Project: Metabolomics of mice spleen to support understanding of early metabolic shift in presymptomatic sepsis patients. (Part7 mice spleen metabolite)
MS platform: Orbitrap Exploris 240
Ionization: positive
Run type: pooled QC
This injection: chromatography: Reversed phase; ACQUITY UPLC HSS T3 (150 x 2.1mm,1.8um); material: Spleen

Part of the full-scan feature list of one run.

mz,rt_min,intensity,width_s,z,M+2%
503.325,6.55,5.8e5,3,-,-
608.822,6.55,5.0e5,3,-,-
659.033,6.55,2.8e5,3,-,-
580.294,6.57,1.4e6,3,3,-
285.124,6.57,1.3e6,3,-,-
347.171,6.57,9.5e5,3,-,-
369.153,6.57,8.9e5,3,-,-
345.213,6.57,4.8e5,5,-,-
435.211,6.57,3.9e5,3,2,-
802.416,6.57,3.7e5,4,-,-
332.218,6.58,2.6e6,3,-,-
334.176,6.58,2.1e6,3,-,-
132.102,6.58,2.0e6,3,-,-
651.917,6.58,1.6e6,3,2,-
253.152,6.58,1.6e6,3,-,-
434.947,6.58,1.2e6,3,3,-
364.187,6.58,1.0e6,5,1,-
557.650,6.58,6.6e5,3,3,-
575.778,6.58,6.6e5,3,-,-
354.200,6.58,6.1e5,3,-,-
201.123,6.58,5.1e5,5,-,-
326.148,6.58,4.6e5,3,-,-
555.318,6.58,4.5e5,3,-,-
716.382,6.58,3.1e5,3,-,-
836.473,6.58,3.1e5,3,-,-
282.143,6.59,2.7e6,3,-,-
120.081,6.59,2.4e6,3,-,-
540.260,6.59,2.0e6,3,2,-
385.137,6.59,1.8e6,3,2,-
656.349,6.59,1.7e6,3,2,-
483.238,6.59,1.1e6,3,2,-
774.421,6.59,9.1e5,3,-,-
130.086,6.59,7.6e5,3,-,-
327.138,6.59,7.2e5,3,-,-
727.423,6.59,7.0e5,3,2,-
774.170,6.59,6.4e5,3,2,-
318.203,6.59,4.2e5,5,-,-
267.168,6.60,2.7e6,3,-,-
86.096,6.60,2.4e6,3,-,-
458.309,6.60,1.3e6,3,-,-
738.400,6.60,8.0e5,2,-,-
377.185,6.60,7.5e5,3,-,-
302.207,6.60,6.9e5,3,-,-
384.190,6.60,5.8e5,3,-,-
659.318,6.60,5.7e5,2,-,-
738.650,6.60,5.2e5,3,-,-
187.108,6.60,4.0e5,3,-,-
310.174,6.60,3.1e5,4,-,-
617.965,6.60,2.9e5,3,-,-
626.822,6.61,2.8e6,3,2,-
418.208,6.61,2.6e6,3,1,-
699.417,6.61,2.6e6,3,2,-
256.166,6.61,2.1e6,3,-,-
296.158,6.61,1.9e6,3,-,-
415.219,6.61,1.7e6,3,-,-
644.909,6.61,1.7e6,3,2,-
466.614,6.61,1.1e6,3,3,-
655.396,6.61,1.1e6,3,3,-
385.245,6.61,1.0e6,3,-,-
430.275,6.61,1.0e6,3,3,-
650.706,6.61,9.9e5,3,3,-
630.805,6.61,9.6e5,4,2,-
336.192,6.61,9.1e5,4,-,-
332.323,6.61,8.2e5,3,-,-
418.551,6.61,8.1e5,3,-,-
288.192,6.61,8.0e5,3,-,-
368.161,6.61,7.8e5,5,-,-
331.989,6.61,6.8e5,3,-,-
489.274,6.61,6.2e5,3,-,-
592.838,6.61,6.0e5,3,2,-
490.287,6.61,5.4e5,3,-,-
437.201,6.61,5.2e5,3,-,-
134.081,6.61,4.1e5,3,-,-
497.479,6.61,3.6e5,3,-,-
440.191,6.62,1.7e6,3,-,-
642.351,6.62,1.4e6,3,-,-
642.100,6.62,1.1e6,3,2,-
856.133,6.62,7.5e5,3,-,-
646.774,6.62,6.9e5,3,2,-
68.925,6.62,4.6e5,3,-,-
405.215,6.62,3.9e5,5,-,-
316.223,6.63,2.1e6,3,1,-
495.767,6.63,9.7e5,3,2,-
774.731,6.63,8.7e5,3,-,-
774.444,6.63,8.5e5,3,-,-
338.205,6.63,7.1e5,3,-,-
774.875,6.63,7.1e5,3,-,-
557.329,6.63,5.5e5,4,1,-
791.882,6.63,5.5e5,3,-,-
903.349,6.63,5.4e5,5,3,-
774.300,6.63,5.2e5,5,-,-
399.260,6.63,5.2e5,5,-,-
903.183,6.63,5.1e5,5,3,-
407.229,6.63,4.9e5,3,-,-
187.096,6.63,4.0e5,3,-,-
781.586,6.63,3.1e5,3,-,-
677.890,6.63,2.9e5,3,-,-
687.885,6.64,1.2e6,3,2,-
776.589,6.64,1.1e6,3,-,-
447.227,6.64,1.0e6,3,3,-
776.447,6.64,9.8e5,3,-,-
776.733,6.64,8.5e5,4,-,-
687.634,6.64,7.9e5,3,2,-
774.587,6.64,7.7e5,3,-,-
397.748,6.64,7.4e5,3,-,-
776.303,6.64,6.6e5,3,-,-
905.686,6.64,5.5e5,4,3,-
794.026,6.64,5.3e5,3,-,-
776.876,6.64,5.2e5,4,-,-
783.732,6.64,5.1e5,2,-,-
781.730,6.64,4.2e5,3,-,-
783.589,6.64,4.2e5,5,-,-
905.519,6.64,4.0e5,3,3,-
681.329,6.64,3.9e5,3,-,-
791.738,6.64,3.7e5,3,-,-
739.374,6.64,3.4e5,3,-,-
429.211,6.64,3.4e5,3,-,-
923.528,6.64,3.3e5,3,-,-
923.360,6.64,3.3e5,3,-,-
679.768,6.64,2.8e5,3,-,-
642.373,6.65,2.4e6,3,2,-
392.218,6.65,1.3e6,5,1,-
753.865,6.65,1.1e6,3,-,-
793.741,6.65,8.5e5,3,-,-
754.151,6.65,7.4e5,4,-,-
879.341,6.65,7.4e5,3,-,-
73.816,6.65,6.6e5,3,-,-
701.281,6.65,6.2e5,3,-,-
668.874,6.65,6.0e5,3,2,-
689.788,6.65,5.8e5,3,-,-
925.862,6.65,5.8e5,3,3,-
754.008,6.65,5.7e5,3,-,-
662.346,6.65,5.6e5,3,-,-
761.008,6.65,4.7e5,3,-,-
676.390,6.65,4.6e5,3,-,-
753.722,6.65,4.6e5,3,-,-
679.516,6.65,4.6e5,2,-,-
726.386,6.65,4.5e5,4,-,-
350.206,6.65,4.4e5,3,-,-
914.189,6.65,4.4e5,4,-,-
879.675,6.65,4.4e5,4,-,-
926.030,6.65,4.3e5,3,-,-
521.782,6.65,4.2e5,3,-,-
679.391,6.65,4.1e5,3,-,-
683.373,6.65,4.1e5,3,-,-
914.354,6.65,3.8e5,3,-,-
916.845,6.65,3.6e5,3,-,-
754.294,6.65,3.2e5,4,-,-
732.092,6.65,3.2e5,3,-,-
225.121,6.66,2.1e6,3,-,-
631.844,6.66,2.1e6,3,2,-
73.704,6.66,2.1e6,4,-,-
430.302,6.66,1.9e6,3,-,-
690.289,6.66,1.7e6,4,2,-
73.760,6.66,1.6e6,3,-,-
631.594,6.66,1.5e6,3,2,-
382.245,6.66,1.3e6,3,-,-
277.118,6.66,1.2e6,3,-,-
841.789,6.66,1.2e6,3,3,-
486.292,6.66,1.0e6,3,-,-
698.849,6.66,1.0e6,3,2,-
171.113,6.66,8.7e5,4,-,-
771.160,6.66,7.1e5,5,-,-
726.639,6.66,5.1e5,3,-,-
443.250,6.66,5.0e5,3,-,-
879.172,6.66,4.8e5,3,3,-
899.350,6.66,4.5e5,3,-,-
906.969,6.66,4.4e5,3,-,-
362.211,6.66,4.3e5,3,-,-
685.311,6.66,4.2e5,4,-,-
899.519,6.66,4.2e5,3,-,-
680.120,6.66,4.0e5,3,-,-
612.311,6.66,3.5e5,3,-,-
73.703,6.66,3.4e5,3,-,-
887.506,6.66,3.2e5,5,3,-
585.320,6.66,2.9e5,3,-,-
956.816,6.68,2.2e6,3,3,-
375.203,6.68,2.0e6,3,1,-
290.150,6.68,1.8e6,3,-,-
566.276,6.68,1.0e6,3,2,-
720.396,6.68,8.6e5,3,-,-
207.057,6.68,4.0e5,3,-,-
963.843,6.68,3.2e5,3,-,-
799.426,6.68,3.2e5,6,-,-
561.346,6.68,3.0e5,3,-,-
813.679,6.69,2.3e6,3,1,-
918.473,6.69,2.2e6,3,3,-
590.969,6.69,1.2e6,3,3,-
267.168,6.69,9.5e5,4,-,-
651.345,6.69,7.1e5,3,-,-
720.146,6.69,5.8e5,3,2,-
719.898,6.69,5.3e5,3,-,-
651.747,6.69,4.5e5,3,-,-
435.260,6.70,2.1e6,3,-,-
241.094,6.70,2.1e6,3,-,-
160.076,6.70,1.7e6,3,-,-
267.134,6.70,1.7e6,3,-,-
433.302,6.70,1.4e6,3,-,-
710.906,6.70,1.3e6,3,2,-
185.128,6.70,1.1e6,3,-,-
